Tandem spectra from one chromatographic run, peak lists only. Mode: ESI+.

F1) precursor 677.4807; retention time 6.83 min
(337.1013,11); (355.2841,4); (363.2565,2); (365.0793,2);
(365.1328,11); (366.1384,4); (674.5300,3); (674.9215,2);
(675.4667,3); (677.4791,100)

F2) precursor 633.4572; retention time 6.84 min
(164.9296,2); (417.2607,2); (575.4195,2); (630.2427,5);
(630.2750,5); (630.4260,2); (630.4680,3); (631.2247,3);
(631.4254,9); (633.4570,100)

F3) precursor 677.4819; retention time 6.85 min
(337.1076,5); (338.1011,4); (356.2874,2); (365.1369,14);
(366.1340,3); (526.8428,2); (675.1951,2); (675.3800,3);
(675.4633,3); (677.4835,100)

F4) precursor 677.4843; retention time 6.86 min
(337.1046,6); (338.1120,3); (355.2861,2); (365.1362,16);
(366.1346,3); (404.9116,2); (617.4460,2); (631.7709,2);
(675.4777,3); (677.4814,100)

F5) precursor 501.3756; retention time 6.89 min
(87.0428,1); (116.9927,1); (133.0908,1); (153.1469,1);
(219.0639,1); (273.1819,4); (485.3634,2); (498.2979,2);
(499.3720,24); (501.3743,100)

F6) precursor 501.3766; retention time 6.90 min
(273.1787,2); (326.2875,1); (395.2188,1); (429.3343,1);
(486.3517,1); (493.3410,3); (498.3378,1); (499.3744,26);
(499.8059,1); (501.3756,100)

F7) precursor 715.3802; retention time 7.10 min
(115.0708,3); (115.8771,3); (337.0636,7); (337.1046,100);
(338.1114,13); (339.1021,3); (401.2658,16); (615.4057,3);
(616.4263,4); (713.4443,4)

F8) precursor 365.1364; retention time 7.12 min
(164.9376,1); (185.1421,2); (226.9484,2); (281.1770,1);
(285.1169,1); (296.3280,8); (297.3329,2); (363.2436,2);
(363.2667,1); (365.1360,100)

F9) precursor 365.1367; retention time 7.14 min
(192.9315,2); (218.9765,1); (261.2650,2); (296.3351,11);
(297.3326,2); (311.2129,2); (319.1872,2); (349.2647,2);
(363.2419,2); (365.1362,100)

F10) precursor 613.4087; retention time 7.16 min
(146.9880,9); (315.3171,8); (337.0853,10); (359.1864,9);
(516.3420,9); (610.4307,21); (611.2909,15); (611.3464,17);
(611.4832,12); (613.4156,100)

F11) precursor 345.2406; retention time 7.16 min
(95.0482,3); (124.0820,2); (151.0218,2); (151.0970,2);
(161.9268,2); (163.0735,22); (164.0795,3); (224.0316,2);
(342.2653,2); (345.2386,100)

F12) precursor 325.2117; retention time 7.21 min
(106.0718,68); (119.0850,84); (126.1031,95); (135.1124,84);
(221.1507,68); (257.2601,63); (277.2099,79); (277.2435,71);
(279.2212,79); (323.2501,100)

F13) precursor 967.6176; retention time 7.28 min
(86.0997,4); (315.1613,5); (325.2053,5); (380.8850,5);
(792.1701,5); (811.9489,6); (921.6030,11); (922.6093,6);
(965.6232,5); (967.6198,100)

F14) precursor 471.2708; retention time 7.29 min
(87.0459,4); (403.2829,100); (403.3343,4); (404.2890,25);
(469.3194,6); (469.3498,10)

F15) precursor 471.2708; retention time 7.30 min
(403.2788,100); (404.2838,29); (405.2869,5)

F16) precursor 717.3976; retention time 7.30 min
(337.1040,100); (338.1070,22); (403.2847,15); (404.2745,3);
(714.4786,5); (715.4752,3)

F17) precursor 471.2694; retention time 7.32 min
(85.0594,5); (111.1121,5); (125.0243,5); (147.0920,5);
(161.1322,5); (179.0742,6); (395.3763,9); (403.2824,100);
(404.2860,19); (468.4051,6)

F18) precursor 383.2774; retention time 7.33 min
(111.1156,8); (121.0958,10); (135.0764,8); (135.1145,8);
(187.1496,8); (222.9145,9); (254.1665,8); (366.3156,8);
(381.1228,7); (383.2731,100)

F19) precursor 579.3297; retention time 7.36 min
(180.9888,55); (216.9887,32); (234.9998,54); (244.9832,26);
(262.9955,100); (449.1933,27); (505.2575,36); (523.2634,20);
(577.4105,15); (579.3364,52)

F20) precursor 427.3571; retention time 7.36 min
(95.0840,27); (121.1009,19); (163.1480,16); (165.0913,55);
(177.1628,28); (189.1626,22); (203.1795,27); (215.1797,18);
(409.3427,44); (427.3628,100)

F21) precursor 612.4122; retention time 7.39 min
(186.1286,5); (401.2762,4); (431.4032,5); (485.3495,9);
(575.3243,5); (575.8355,5); (582.9103,5); (609.3948,16);
(610.4368,4); (612.4146,100)

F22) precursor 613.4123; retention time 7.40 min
(121.1048,4); (244.8615,3); (279.2377,3); (301.9013,3);
(541.4982,3); (610.3703,5); (611.3438,3); (611.3860,4);
(611.4215,5); (613.4125,100)

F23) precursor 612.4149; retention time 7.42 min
(175.1304,3); (186.1190,2); (215.0214,2); (331.2012,2);
(575.3362,4); (599.4257,2); (609.3665,3); (609.4109,5);
(610.4097,4); (612.4127,100)

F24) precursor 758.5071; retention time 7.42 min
(101.1024,9); (403.2718,9); (486.3743,9); (490.3464,10);
(495.4065,14); (631.4269,10); (702.3327,13); (754.4813,9);
(755.4838,10); (758.4998,100)

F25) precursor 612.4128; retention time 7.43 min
(87.0416,3); (117.0905,8); (447.2893,4); (575.3299,5);
(608.8664,6); (609.3542,4); (609.3968,6); (609.8916,4);
(609.9493,4); (612.4148,100)

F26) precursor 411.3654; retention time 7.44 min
(109.0985,18); (133.0986,23); (149.1301,15); (189.1598,17);
(217.1952,22); (223.0753,11); (253.1902,12); (353.1998,13);
(393.3480,16); (411.3628,100)

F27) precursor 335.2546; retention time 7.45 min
(137.0599,8); (139.1111,11); (151.0916,9); (209.0857,8);
(213.1155,10); (241.2707,10); (259.1984,7); (310.1731,8);
(333.1567,11); (335.2575,100)

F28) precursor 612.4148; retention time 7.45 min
(117.0892,4); (209.0520,5); (389.2479,6); (575.8486,5);
(609.3326,5); (609.3653,6); (609.4180,8); (609.8263,5);
(610.4369,5); (612.4145,100)

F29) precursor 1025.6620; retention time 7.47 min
(164.9329,6); (445.8318,4); (585.4269,5); (858.5548,4);
(979.6313,6); (980.6329,10); (981.6297,5); (1021.6911,10);
(1022.6691,4); (1025.6554,100)

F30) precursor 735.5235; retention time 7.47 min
(165.0973,9); (496.3235,9); (557.4483,10); (576.3707,11);
(691.4625,9); (713.5856,17); (714.6141,16); (732.4719,16);
(733.5023,10); (735.5234,100)

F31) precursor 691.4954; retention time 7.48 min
(226.9450,6); (365.1353,6); (457.2211,5); (521.3936,5);
(556.8768,5); (615.3030,6); (688.4265,5); (689.3964,5);
(689.4741,8); (691.5006,100)

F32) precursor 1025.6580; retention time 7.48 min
(142.9553,5); (161.1206,5); (443.1612,5); (445.1736,5);
(455.4067,6); (979.6373,8); (980.6580,7); (1021.7103,13);
(1023.5310,5); (1025.6532,100)

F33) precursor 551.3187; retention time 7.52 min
(212.1277,3); (266.1512,3); (437.2497,3); (449.2500,7);
(477.2323,5); (485.3601,5); (507.2934,3); (549.3016,4);
(549.3910,8); (551.3218,100)

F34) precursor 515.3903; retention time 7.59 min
(135.1183,6); (138.0929,5); (142.0267,8); (255.1534,5);
(372.2070,6); (379.2797,7); (499.1537,5); (512.2432,5);
(513.3217,6); (515.3904,100)

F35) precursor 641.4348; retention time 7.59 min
(117.0923,6); (215.1447,5); (328.9155,3); (563.7100,3);
(637.9024,3); (638.4019,3); (638.9476,6); (639.3950,3);
(639.4377,7); (641.4351,100)

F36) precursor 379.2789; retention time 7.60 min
(163.0576,6); (201.9926,7); (253.1988,6); (308.8747,4);
(337.3104,4); (362.3273,4); (377.2672,12); (377.3214,15);
(377.3671,4); (379.2785,100)

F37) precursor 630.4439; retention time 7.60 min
(81.0329,100); (117.0980,60); (244.1633,59); (488.3210,34);
(597.3461,66); (597.8544,49); (619.8868,51); (619.9252,33);
(626.8497,54); (627.8495,38)

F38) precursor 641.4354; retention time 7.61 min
(186.1238,5); (215.1432,2); (244.1786,3); (273.1915,2);
(325.1546,3); (416.4819,2); (630.4297,3); (638.4224,3);
(639.4293,2); (641.4337,100)

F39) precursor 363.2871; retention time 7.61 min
(95.0875,21); (126.0603,15); (153.1015,15); (158.9638,48);
(165.0880,15); (226.9484,34); (296.1699,17); (361.1367,15);
(361.1670,15); (363.2863,100)

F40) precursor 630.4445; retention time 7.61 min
(117.0922,91); (175.1345,37); (186.1224,100); (215.1407,35);
(233.1709,36); (262.7055,26); (291.2177,30); (619.3994,47);
(627.3813,30); (628.4506,39)

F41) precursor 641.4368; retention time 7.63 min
(117.0912,6); (302.2095,3); (331.1940,3); (337.1012,2);
(621.4362,3); (638.3843,3); (638.6046,3); (638.9608,2);
(639.4665,5); (641.4350,100)

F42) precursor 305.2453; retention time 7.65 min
(81.0335,14); (81.0681,9); (83.0852,6); (95.0867,6);
(97.0983,8); (105.0680,6); (123.0804,5); (175.1436,5);
(191.1057,8); (305.2468,100)

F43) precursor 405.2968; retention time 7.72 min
(163.1457,5); (183.1163,5); (247.1273,5); (259.1447,7);
(272.0897,6); (336.9877,6); (337.0840,11); (360.3294,5);
(361.2032,5); (405.2968,100)

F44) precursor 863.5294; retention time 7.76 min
(90.9751,2); (124.9993,2); (223.0995,2); (401.2870,3);
(402.2867,3); (859.5829,3); (860.5835,2); (861.5431,3);
(861.5763,3); (863.5279,100)

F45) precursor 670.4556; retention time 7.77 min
(101.0652,3); (203.0668,3); (263.2001,3); (353.2334,3);
(596.9387,3); (667.4031,4); (667.4562,7); (667.5248,9);
(668.4736,8); (670.4574,100)

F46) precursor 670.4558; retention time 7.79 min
(213.1051,2); (273.2045,2); (311.2953,2); (365.2497,2);
(659.4765,3); (659.9521,2); (667.4956,7); (668.4738,4);
(668.5151,3); (670.4590,100)

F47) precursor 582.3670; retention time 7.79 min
(87.0434,7); (133.0886,6); (401.3379,5); (559.9041,5);
(579.3427,6); (579.3968,5); (580.3691,5); (580.4280,6);
(580.5468,5); (582.3674,100)

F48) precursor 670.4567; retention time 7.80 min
(117.0918,3); (175.1415,2); (218.9190,2); (233.1719,2);
(244.1488,3); (244.2229,2); (667.5043,6); (667.9677,3);
(668.4805,7); (670.4570,100)

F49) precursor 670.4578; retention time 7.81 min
(175.1312,2); (215.1457,3); (233.1756,1); (310.2398,2);
(659.4639,2); (659.9678,2); (667.4919,5); (667.9691,6);
(668.4832,5); (670.4577,100)

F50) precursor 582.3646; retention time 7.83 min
(87.0419,12); (175.1166,4); (200.1174,5); (559.3513,5);
(559.8797,5); (560.3690,5); (579.8809,7); (580.1193,6);
(580.3919,5); (582.3712,100)

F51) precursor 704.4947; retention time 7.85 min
(156.1050,18); (158.9616,15); (176.0918,29); (365.1397,21);
(540.4625,36); (541.4626,26); (542.4438,100); (543.4506,27);
(701.5179,14); (702.5095,32)

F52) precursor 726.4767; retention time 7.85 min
(95.1209,16); (166.1286,11); (226.7915,10); (226.9511,15);
(279.2257,10); (366.1371,17); (665.4672,13); (723.4761,21);
(724.4893,11); (726.4828,100)

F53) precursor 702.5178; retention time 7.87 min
(138.0896,10); (337.1045,39); (522.4468,14); (535.3259,11);
(540.4606,100); (541.4585,20); (542.4257,18); (699.4720,16);
(700.4928,11); (702.5153,15)

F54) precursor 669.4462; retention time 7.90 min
(161.0048,12); (251.2843,10); (455.3769,12); (487.3741,10);
(551.3973,11); (665.4779,11); (666.4490,42); (667.4506,28);
(667.5019,26); (669.4521,100)

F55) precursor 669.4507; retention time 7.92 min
(135.1224,12); (157.1220,10); (183.0509,10); (195.0399,10);
(311.2889,13); (665.9600,12); (666.4476,13); (666.9528,18);
(667.4573,14); (669.4515,100)

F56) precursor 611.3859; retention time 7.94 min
(108.0889,8); (115.0785,5); (437.3684,5); (567.4664,7);
(608.4671,7); (609.3370,7); (609.3961,6); (609.4377,9);
(609.4620,10); (611.3888,100)

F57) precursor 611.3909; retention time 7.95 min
(87.0450,13); (337.0939,5); (337.2362,4); (570.3564,4);
(604.3855,4); (608.4090,4); (608.9148,13); (609.3493,6);
(609.4011,10); (611.3897,100)

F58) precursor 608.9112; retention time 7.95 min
(87.0442,100); (200.9516,27); (203.0651,29); (226.9488,30);
(605.3553,40); (605.4418,28); (606.4147,54); (606.7227,25);
(607.4089,46); (608.9069,82)

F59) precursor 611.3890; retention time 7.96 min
(200.1249,5); (200.9507,5); (588.3931,7); (588.8898,7);
(589.3897,5); (608.8685,5); (608.9210,8); (609.3391,4);
(609.4236,10); (611.3871,100)

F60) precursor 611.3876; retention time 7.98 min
(87.0454,11); (88.0507,3); (573.3630,3); (588.3811,2);
(604.4136,2); (608.9120,6); (609.3408,3); (609.4279,7);
(609.4993,2); (611.3886,100)

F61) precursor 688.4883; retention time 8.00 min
(81.0314,33); (117.0902,100); (175.1310,37); (186.1243,68);
(215.1461,35); (233.1727,37); (244.1694,31); (644.4779,38);
(685.4647,47); (686.4432,26)

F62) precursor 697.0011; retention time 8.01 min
(99.0790,44); (117.0907,84); (175.1300,45); (186.1262,79);
(233.1742,51); (244.1622,100); (693.4631,40); (694.4609,41);
(694.5177,56); (697.0002,82)

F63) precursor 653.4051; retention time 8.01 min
(269.1330,7); (275.3088,7); (337.0530,10); (337.1026,100);
(338.1064,41); (585.4072,26); (586.4113,20); (607.4163,15);
(651.4401,9); (651.4847,6)

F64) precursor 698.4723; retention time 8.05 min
(117.0769,14); (226.9557,19); (233.1767,25); (306.2793,13);
(505.2951,17); (540.5056,14); (562.3679,11); (695.4512,15);
(696.9393,13); (698.4695,100)

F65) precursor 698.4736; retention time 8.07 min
(226.9534,23); (244.1665,13); (273.1857,21); (306.2747,13);
(337.0826,15); (662.9436,11); (695.5169,12); (696.0062,15);
(696.5867,12); (698.4669,100)

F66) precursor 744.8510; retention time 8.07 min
(117.0820,9); (226.9478,11); (380.2603,11); (402.9445,10);
(449.2643,10); (467.3115,11); (698.9938,9); (707.4987,9);
(741.4905,13); (744.8423,100)

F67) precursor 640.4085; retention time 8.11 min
(81.0308,5); (87.0443,16); (337.0999,5); (617.9186,5);
(637.3806,7); (637.8864,10); (637.9288,7); (638.3698,5);
(638.4351,5); (640.4102,100)

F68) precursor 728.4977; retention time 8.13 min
(137.1042,4); (175.1286,5); (724.6098,23); (725.5453,6);
(725.5999,11); (725.8209,6); (726.1653,6); (726.5222,13);
(726.6183,6); (728.4973,100)

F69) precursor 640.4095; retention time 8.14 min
(87.0425,8); (203.1251,3); (284.1538,3); (337.1017,3);
(617.4054,4); (637.4373,8); (637.9363,13); (638.3826,3);
(638.4323,14); (640.4108,100)

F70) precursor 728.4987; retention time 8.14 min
(117.0902,3); (186.1230,4); (357.2802,4); (724.5962,9);
(725.4940,4); (725.6018,7); (725.8386,3); (726.0137,4);
(726.5282,4); (728.4980,100)

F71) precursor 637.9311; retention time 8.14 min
(87.0447,43); (117.0881,30); (158.9631,33); (226.9506,26);
(362.9217,40); (494.4947,57); (617.4071,76); (635.4360,24);
(635.5126,39); (637.9368,100)

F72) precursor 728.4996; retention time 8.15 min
(117.0907,4); (233.1753,3); (291.2130,3); (724.6048,5);
(725.5029,4); (725.8361,3); (726.0281,6); (726.4861,2);
(726.5292,4); (728.4993,100)

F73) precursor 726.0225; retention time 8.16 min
(117.0924,21); (158.9646,17); (186.1247,14); (232.9084,17);
(244.1652,22); (679.4531,15); (723.4067,21); (723.6000,100);
(724.4700,16); (726.0177,38)

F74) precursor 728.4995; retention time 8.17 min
(117.0919,2); (175.1347,4); (215.1483,2); (233.1709,2);
(244.1659,2); (414.2978,2); (725.4862,4); (726.0170,8);
(726.5101,7); (728.5016,100)

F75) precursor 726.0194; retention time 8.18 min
(117.0916,55); (175.1292,35); (186.1230,26); (291.2159,28);
(365.1354,24); (723.3807,33); (723.4824,26); (723.5569,39);
(723.6036,100); (726.0251,80)

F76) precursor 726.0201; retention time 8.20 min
(117.0881,96); (175.1351,41); (186.1243,62); (215.1465,54);
(226.9515,53); (506.3642,41); (641.4400,33); (722.5787,100);
(723.4819,65); (724.5148,75)

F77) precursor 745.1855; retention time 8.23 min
(90.9785,4); (117.0892,4); (253.1887,10); (265.2529,4);
(411.2855,6); (429.2993,13); (447.3153,5); (743.4421,5);
(743.5291,7); (745.1797,100)

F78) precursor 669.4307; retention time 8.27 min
(87.0448,9); (599.4290,59); (600.4340,18); (601.4388,5);
(621.4117,8); (646.4277,4); (666.9510,12); (667.4089,3);
(667.4536,12); (669.4296,100)

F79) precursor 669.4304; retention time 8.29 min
(87.0419,7); (90.9778,4); (599.4258,34); (600.4351,21);
(601.4305,3); (621.4088,6); (666.9516,11); (667.4055,5);
(667.4550,10); (669.4304,100)

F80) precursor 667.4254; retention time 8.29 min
(87.0445,43); (200.1206,13); (547.7198,12); (599.4297,100);
(600.4338,54); (621.4124,36); (646.4207,14); (665.1150,13);
(665.4584,18); (665.4898,12)

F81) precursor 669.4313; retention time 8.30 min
(87.0442,11); (229.1402,3); (599.4293,19); (600.4341,9);
(601.4265,3); (621.4170,7); (666.4615,3); (666.9506,12);
(667.4615,9); (669.4307,100)

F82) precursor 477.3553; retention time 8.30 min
(127.1062,2); (191.1844,2); (216.9208,2); (323.2022,3);
(338.8566,2); (343.2688,2); (413.2077,2); (413.2798,2);
(475.3234,6); (477.3556,100)

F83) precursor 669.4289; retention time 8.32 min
(87.0443,7); (226.9521,4); (599.4261,18); (600.4343,8);
(621.4142,4); (646.9267,4); (666.4337,5); (666.9436,4);
(667.4530,10); (669.4310,100)

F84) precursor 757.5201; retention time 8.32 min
(313.2035,3); (365.1353,19); (366.1404,5); (445.2570,2);
(747.0233,2); (754.4720,2); (754.5648,12); (755.0540,5);
(755.5569,12); (757.5185,100)

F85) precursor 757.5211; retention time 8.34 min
(99.0804,2); (117.0921,2); (175.1332,2); (233.1756,2);
(365.1356,10); (366.1441,3); (754.5556,6); (755.0414,6);
(755.5624,10); (757.5190,100)

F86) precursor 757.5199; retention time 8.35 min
(117.0910,2); (175.1316,3); (186.1258,1); (233.1770,2);
(365.1363,3); (366.1490,2); (754.5649,5); (755.0441,7);
(755.5515,9); (757.5214,100)

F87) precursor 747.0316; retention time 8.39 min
(117.0897,6); (233.1720,5); (244.1661,5); (273.1797,6);
(743.5233,6); (743.8669,5); (744.4940,4); (744.8474,73);
(745.1786,100); (745.5125,67)

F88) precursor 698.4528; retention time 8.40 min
(87.0434,14); (226.9527,6); (533.3259,3); (675.4373,4);
(675.9435,5); (695.5115,12); (695.9760,14); (696.4722,10);
(696.5381,7); (698.4515,100)

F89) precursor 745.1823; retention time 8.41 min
(117.0916,4); (175.1270,4); (244.1640,6); (267.1768,3);
(302.2154,4); (438.2881,4); (737.4944,5); (743.1845,4);
(743.5194,8); (745.1818,100)

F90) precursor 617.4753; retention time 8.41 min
(216.9255,8); (282.2419,6); (317.2091,5); (335.2182,11);
(400.3216,6); (467.3067,5); (610.0413,6); (614.4500,7);
(615.4286,11); (617.4738,100)

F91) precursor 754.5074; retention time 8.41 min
(158.9666,7); (175.1297,13); (383.9354,7); (474.2546,8);
(690.4666,6); (750.8354,9); (751.4912,12); (751.5427,12);
(752.5317,21); (754.5079,100)

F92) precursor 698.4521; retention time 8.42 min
(87.0441,7); (200.1205,4); (229.1394,4); (430.9131,3);
(694.5030,2); (695.5336,4); (695.9720,15); (696.4783,10);
(696.5483,21); (698.4520,100)

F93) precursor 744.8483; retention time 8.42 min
(117.0893,6); (186.1261,9); (233.1790,9); (389.2485,5);
(496.8379,4); (505.3289,4); (737.5009,6); (741.5132,4);
(743.1973,9); (744.8459,100)

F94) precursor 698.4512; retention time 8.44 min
(81.0317,3); (87.0444,8); (258.1570,2); (675.4514,4);
(675.9524,2); (695.5222,2); (695.9847,7); (696.4777,12);
(696.5363,24); (698.4521,100)

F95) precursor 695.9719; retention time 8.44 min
(81.0304,13); (87.0443,68); (226.9517,18); (241.1044,13);
(675.4482,32); (675.9533,12); (692.4822,17); (693.4738,18);
(693.4984,21); (695.9726,100)

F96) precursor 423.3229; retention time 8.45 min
(165.0910,10); (186.9149,8); (203.1833,7); (221.0517,8);
(226.9529,14); (340.3248,11); (421.1982,9); (421.2329,31);
(421.2734,12); (423.3270,100)

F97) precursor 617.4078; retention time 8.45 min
(81.0389,5); (352.8917,6); (447.3117,4); (527.3478,4);
(554.1871,4); (582.4315,6); (594.3966,5); (614.9316,6);
(615.4355,11); (617.4083,100)

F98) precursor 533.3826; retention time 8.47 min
(102.0740,4); (129.0650,3); (181.0842,6); (184.8833,4);
(226.9550,8); (357.9405,3); (407.2730,4); (531.3071,5);
(531.3831,23); (533.3786,100)

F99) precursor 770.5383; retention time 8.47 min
(131.0339,17); (158.9688,17); (744.8597,67); (745.1810,82);
(745.5168,64); (745.8591,37); (746.1614,21); (767.5007,16);
(768.5309,26); (770.5366,100)

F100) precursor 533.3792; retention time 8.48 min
(90.9761,5); (147.0412,8); (226.9522,9); (303.0212,5);
(412.3507,5); (530.3450,10); (530.8395,6); (531.2885,5);
(531.3943,25); (533.3810,100)

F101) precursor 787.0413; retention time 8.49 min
(233.1739,3); (471.3075,2); (517.3789,3); (782.1177,3);
(783.6005,3); (784.0596,6); (784.5654,9); (785.0645,5);
(785.5339,5); (787.0421,100)

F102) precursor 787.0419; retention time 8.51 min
(117.0947,3); (161.1360,2); (745.1746,2); (783.5916,4);
(784.0651,5); (784.4766,2); (784.5718,9); (785.0675,5);
(785.5284,4); (787.0446,100)

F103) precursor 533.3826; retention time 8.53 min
(200.9525,1); (222.2312,1); (226.9516,2); (248.0573,1);
(270.3187,1); (449.0060,1); (472.3288,1); (531.3087,1);
(531.3859,6); (533.3818,100)

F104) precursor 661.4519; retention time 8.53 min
(81.0332,3); (184.8899,3); (337.1084,3); (376.1820,3);
(487.6504,3); (599.3160,3); (658.4177,4); (658.4708,6);
(659.4857,10); (661.4548,100)

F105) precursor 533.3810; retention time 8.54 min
(158.9662,4); (184.8884,3); (226.9485,8); (282.2771,4);
(528.6418,3); (530.3475,3); (530.8417,5); (531.3179,4);
(531.3958,11); (533.3807,100)

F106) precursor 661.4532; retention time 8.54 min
(184.8841,3); (215.1297,2); (226.9539,3); (311.3056,2);
(320.8579,2); (640.9391,4); (658.4490,4); (658.9711,4);
(659.4873,12); (661.4544,100)

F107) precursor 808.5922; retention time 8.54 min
(175.1306,5); (226.9519,5); (247.8320,4); (302.2135,4);
(318.2270,4); (736.5341,7); (737.5284,7); (805.5643,8);
(806.5718,13); (808.5925,100)

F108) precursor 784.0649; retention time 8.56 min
(117.0915,58); (184.8849,43); (260.2375,78); (337.1013,43);
(750.5850,64); (780.5344,76); (781.4864,44); (781.5851,100);
(782.5378,64); (784.0726,99)

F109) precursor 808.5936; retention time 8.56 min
(226.9476,10); (233.1788,12); (337.1047,10); (736.5414,26);
(737.5402,18); (805.5392,17); (805.5782,23); (806.5154,10);
(806.5632,25); (808.5977,100)

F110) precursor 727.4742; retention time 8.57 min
(81.0315,3); (87.0447,8); (117.0895,2); (184.8894,2);
(235.1609,2); (704.4700,2); (724.9930,14); (725.4892,10);
(725.8290,2); (727.4754,100)

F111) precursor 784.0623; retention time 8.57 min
(117.0897,24); (175.1331,22); (243.2155,23); (260.2320,28);
(387.2336,19); (780.4963,21); (780.5365,19); (781.5400,28);
(781.5817,59); (784.0693,100)

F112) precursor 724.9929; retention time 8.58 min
(81.0310,18); (87.0450,74); (200.1262,22); (203.1308,21);
(287.1804,25); (704.4711,59); (704.9728,23); (705.4659,29);
(722.5153,15); (724.9954,100)

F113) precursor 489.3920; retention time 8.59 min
(161.0185,4); (226.9472,12); (329.2022,4); (329.2454,6);
(330.2485,4); (352.8996,4); (473.8574,5); (487.2817,5);
(487.3455,23); (489.3877,100)

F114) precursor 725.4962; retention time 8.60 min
(87.0428,68); (117.0909,64); (229.1447,42); (675.9613,34);
(685.4346,41); (704.4750,64); (704.9792,41); (705.4690,42);
(722.5004,33); (725.4907,100)

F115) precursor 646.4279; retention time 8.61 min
(157.1179,5); (337.1145,18); (407.2243,4); (623.4193,3);
(624.9327,3); (643.4631,9); (643.9368,5); (644.4479,10);
(644.5018,5); (646.4296,100)

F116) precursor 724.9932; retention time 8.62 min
(87.0442,67); (117.0900,36); (175.1378,29); (184.8918,25);
(704.4728,27); (704.9699,37); (706.4647,17); (721.5245,16);
(722.4906,18); (724.9962,100)

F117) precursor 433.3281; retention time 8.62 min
(81.0680,9); (90.9761,49); (158.9633,61); (226.9503,100);
(227.9579,9); (252.8796,12); (268.0907,9); (388.8475,12);
(413.3783,9); (433.3256,45)

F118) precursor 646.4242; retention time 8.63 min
(184.8875,4); (337.1035,11); (477.3516,3); (487.3111,3);
(623.4286,6); (642.4590,3); (643.4274,6); (643.4634,4);
(644.4536,5); (646.4264,100)

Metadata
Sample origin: Homo sapiens
MS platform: maXis
Material: feces
Study: Danone fermentation study
Keywords: fecal, fermentation, fermented foods
